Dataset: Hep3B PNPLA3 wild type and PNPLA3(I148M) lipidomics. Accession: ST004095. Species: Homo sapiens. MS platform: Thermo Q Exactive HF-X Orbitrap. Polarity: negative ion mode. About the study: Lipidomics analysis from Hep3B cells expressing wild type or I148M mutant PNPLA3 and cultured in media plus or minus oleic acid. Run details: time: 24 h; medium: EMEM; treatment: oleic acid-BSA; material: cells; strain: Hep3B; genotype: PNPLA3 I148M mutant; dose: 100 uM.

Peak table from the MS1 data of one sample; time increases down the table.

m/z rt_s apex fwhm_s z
372.9023 1251 4.3e4 14 -
248.9753 1252 2.6e5 21 -
249.0362 1252 1.8e5 6 -
286.0269 1252 1.7e5 21 -
248.9483 1252 1.7e5 16 -
248.9360 1252 8.5e4 16 -
430.0691 1252 7.9e4 19 -
435.8940 1252 5.5e4 18 -
830.5924 1252 3.7e4 10 -
611.5620 1253 1.8e5 19 1
400.9094 1253 1.5e5 18 -
667.6251 1253 8.7e4 19 -
407.1689 1253 7.1e4 20 -
695.6551 1253 6.6e4 19 -
373.0498 1253 5.8e4 5 -
203.9286 1253 5.1e4 21 -
1007.8297 1254 1.4e5 6 1
471.4042 1254 6.4e4 16 -
214.3638 1254 6.0e4 5 -
294.9821 1254 3.8e4 73 -
328.9806 1254 3.6e4 19 -
227.9816 1255 5.4e4 22 -
210.9987 1255 4.0e4 18 -
247.8199 1256 1.2e5 14 -
224.8800 1256 7.8e4 14 -
357.0114 1256 6.6e4 22 -
981.8138 1256 6.4e4 11 1
943.7969 1256 6.3e4 4 -
696.6579 1256 5.1e4 13 -
396.9678 1256 4.5e4 18 -
334.9974 1257 1.7e5 19 1
402.9848 1257 1.6e5 18 -
204.9701 1257 1.6e5 19 -
250.1086 1257 1.3e5 17 -
513.4517 1257 1.1e5 20 -
298.9573 1257 5.7e4 21 -
330.0361 1257 4.7e4 13 -
313.2386 1257 4.6e4 145 -
486.0031 1257 3.6e4 14 -
378.9185 1258 2.9e5 19 -
385.9389 1258 2.7e5 18 1
248.9798 1258 1.3e5 15 -
457.3885 1258 6.8e4 21 -
439.8885 1258 6.6e4 15 -
710.6501 1258 6.5e4 21 -
640.5953 1258 6.5e4 19 -
917.7816 1258 5.1e4 4 -
430.9281 1258 5.0e4 19 -
241.9961 1258 4.6e4 17 -
265.9507 1258 4.0e4 18 -
249.0329 1259 2.2e5 9 -
306.9191 1259 1.6e5 18 -
348.9542 1259 1.0e5 20 -
248.9845 1259 1.0e5 14 -
333.9381 1259 7.3e4 16 -
664.6700 1259 5.3e4 21 -
506.9819 1259 4.2e4 18 -
240.9285 1259 4.0e4 18 -
499.4357 1260 2.8e5 21 -
446.9059 1260 1.7e5 17 -
468.8967 1260 1.0e5 13 -
453.9261 1260 5.1e4 12 -
464.9550 1260 4.7e4 15 -
297.0592 1260 4.5e4 19 -
1033.8442 1260 4.3e4 5 -
394.8922 1260 4.2e4 12 -
462.8801 1260 3.9e4 14 -
555.4988 1260 3.4e5 19 -
504.9367 1260 3.0e5 10 -
274.9767 1260 2.6e5 12 -
536.8843 1260 1.7e5 18 -
229.9054 1260 8.3e4 8 -
569.5147 1260 6.8e4 19 -
308.9162 1260 5.7e4 18 -
280.8985 1260 5.4e4 17 -
1011.8711 1260 5.4e4 10 -
668.6270 1260 5.3e4 16 -
727.6487 1260 5.1e4 17 -
352.9880 1260 4.5e4 8 -
300.9021 1260 3.7e4 18 -
265.1479 1260 3.6e4 21 -
583.5305 1261 2.5e5 20 1
656.8855 1261 1.8e5 9 -
639.5936 1261 1.5e5 18 -
635.6351 1261 1.4e5 20 1
374.9068 1261 1.3e5 17 -
538.9598 1261 9.8e4 14 -
514.8933 1261 9.5e4 17 -
296.8932 1261 8.7e4 18 -
273.9805 1261 6.6e4 16 -
202.9392 1261 6.1e4 16 -
606.9477 1261 5.8e4 11 -
723.6862 1261 5.5e4 18 1
376.9038 1261 4.2e4 7 -
504.8658 1261 4.1e4 7 -
674.9346 1261 4.0e4 5 -
566.9021 1261 4.0e4 6 -
546.9269 1261 3.9e4 8 -
514.4545 1261 3.7e4 17 -
436.9496 1262 8.7e4 17 -
510.8815 1262 6.6e4 8 -
401.9256 1262 6.2e4 6 -
958.8820 1262 5.2e4 5 1
604.8720 1262 4.6e4 6 -
813.5982 1263 1.7e5 8 1
588.8979 1263 1.6e5 8 -
735.5821 1263 1.4e5 8 1
485.4201 1263 1.1e5 20 1
470.9723 1263 9.5e4 17 -
797.6035 1263 9.1e4 8 1
442.8941 1263 8.7e4 10 -
762.6012 1263 8.5e4 8 1
702.5878 1263 6.9e4 17 -
859.5880 1263 6.8e4 5 1
410.9517 1263 6.5e4 8 -
793.6296 1263 6.4e4 13 1
572.9248 1263 6.2e4 5 -
715.6139 1263 6.0e4 8 1
672.8598 1263 5.9e4 6 -
719.5861 1263 5.1e4 7 -
431.0301 1263 3.9e4 9 -
294.9505 1264 2.8e5 17 1
709.6464 1264 1.4e5 16 -
556.5019 1264 1.3e5 20 -
500.4389 1264 1.2e5 19 -
609.5588 1264 9.5e4 19 -
581.5284 1264 8.9e4 21 1
582.8810 1264 7.8e4 5 -
713.6205 1264 6.8e4 17 -
367.9608 1264 6.4e4 17 -
364.8796 1264 4.9e4 9 -
597.5464 1264 4.6e4 19 -
578.8692 1264 4.6e4 7 -
392.9564 1264 4.3e4 16 -
503.9356 1264 3.9e4 5 -
649.6508 1265 1.4e5 47 -
234.9293 1265 9.0e4 20 -
230.9314 1265 8.1e4 19 -
214.3638 1265 6.2e4 6 -
692.7015 1265 4.3e4 17 -
947.7848 1267 8.3e4 6 1
981.8134 1268 7.0e4 4 1
1871.6299 1268 3.8e4 4 -
225.0074 1269 1.0e5 9 -
215.0046 1269 5.9e4 10 -
404.9292 1269 9.7e4 13 -
336.9416 1269 8.9e4 12 -
960.8953 1270 4.6e4 6 1
217.0002 1270 4.3e4 7 -
299.0264 1270 4.2e4 8 -
257.0518 1270 3.8e4 8 -
983.8296 1271 8.3e4 7 1
921.7691 1271 4.6e4 5 -
922.7721 1272 4.4e4 5 1
650.6546 1274 6.5e4 37 -
225.8970 1274 4.2e4 16 -
248.8844 1275 1.2e5 10 -
429.1509 1275 5.9e4 12 -
356.1442 1275 4.0e4 7 -
248.9798 1276 1.1e5 9 -
248.9886 1276 7.8e4 4 -
359.0709 1276 7.4e4 12 -
879.7666 1276 6.5e4 4 -
266.9325 1276 4.9e4 13 -
396.9678 1276 4.7e4 7 -
280.9666 1276 4.3e4 10 -
340.2032 1276 3.7e4 16 -
297.0591 1277 4.4e4 8 -
298.9574 1277 4.3e4 28 -
460.1187 1277 4.2e4 8 -
332.9221 1277 1.4e5 11 -
400.9093 1277 1.4e5 54 -
368.8897 1277 3.8e4 11 -
446.9060 1278 1.6e5 13 -
514.8933 1278 1.2e5 11 -
392.9563 1278 4.2e4 28 -
442.8942 1279 1.1e5 16 -
401.9256 1279 6.8e4 12 -
296.8931 1280 8.5e4 28 -
674.9348 1280 5.2e4 13 -
672.8596 1280 3.9e4 13 -
588.8980 1281 1.7e5 15 -
234.9293 1281 8.7e4 29 -
295.9515 1281 4.5e4 14 -
510.8814 1282 8.4e4 15 -
582.8805 1282 5.9e4 18 -
230.9314 1283 7.7e4 30 -
248.9885 1283 5.6e4 15 -
364.8797 1283 4.9e4 15 -
469.9133 1283 4.6e4 14 -
546.9269 1283 4.5e4 11 -
272.0195 1283 4.0e4 20 -
656.8854 1284 1.9e5 14 -
280.8984 1284 6.8e4 19 -
606.9476 1284 6.4e4 16 -
566.9013 1284 4.6e4 10 -
506.9821 1284 3.7e4 32 -
504.9366 1285 2.9e5 15 -
249.0290 1285 9.6e4 6 -
541.4845 1285 9.0e4 14 -
